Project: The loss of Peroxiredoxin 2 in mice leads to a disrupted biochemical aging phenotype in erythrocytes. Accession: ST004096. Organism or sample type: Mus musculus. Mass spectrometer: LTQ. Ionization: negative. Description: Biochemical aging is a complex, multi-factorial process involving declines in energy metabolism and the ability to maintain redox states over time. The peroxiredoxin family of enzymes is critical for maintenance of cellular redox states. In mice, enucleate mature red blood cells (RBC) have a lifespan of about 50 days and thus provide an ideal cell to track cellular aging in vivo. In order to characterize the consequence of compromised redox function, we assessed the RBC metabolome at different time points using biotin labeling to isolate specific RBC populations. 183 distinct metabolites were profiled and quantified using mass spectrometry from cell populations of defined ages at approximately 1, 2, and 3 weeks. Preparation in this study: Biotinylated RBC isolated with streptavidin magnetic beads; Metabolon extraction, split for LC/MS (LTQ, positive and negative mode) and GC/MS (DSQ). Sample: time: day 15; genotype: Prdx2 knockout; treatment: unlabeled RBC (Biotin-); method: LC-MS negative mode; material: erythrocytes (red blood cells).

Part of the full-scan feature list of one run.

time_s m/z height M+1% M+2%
326 608.8 3.5e3 - -
327 507.5 1.3e4 - -
327 324.7 1.1e4 - -
327 337.3 8.7e3 - -
327 592.1 8.1e3 - -
327 580.1 5.9e3 - -
327 593.6 5.3e3 - -
327 356.4 3.2e3 - -
327 684.4 3.1e3 - -
327 776.2 3.1e3 - -
327 247.1 2.8e3 - -
327 160.1 2.6e3 - -
327 496.2 1.2e4 - -
327 571.2 1.0e4 - -
327 307.3 8.7e3 - -
327 806.4 8.1e3 - -
327 637.9 7.8e3 - -
327 152.2 7.7e3 - -
327 471.3 7.6e3 - -
327 632.5 6.7e3 - -
327 194.2 6.3e3 - -
327 590.7 5.9e3 - -
327 432.0 5.8e3 - -
327 146.2 5.4e3 - -
327 724.2 5.2e3 - -
327 178.3 4.7e3 - -
327 674.4 3.8e3 - -
327 503.3 3.8e3 - -
327 841.1 3.5e3 - -
327 452.5 2.7e3 - -
327 434.4 9.5e3 - -
327 401.3 8.5e3 - -
327 595.5 8.2e3 - -
327 662.9 8.0e3 - -
327 808.3 7.4e3 - -
327 321.5 7.4e3 - -
327 414.1 7.1e3 - -
327 357.4 6.0e3 - -
327 358.5 6.0e3 - -
327 634.4 5.7e3 - -
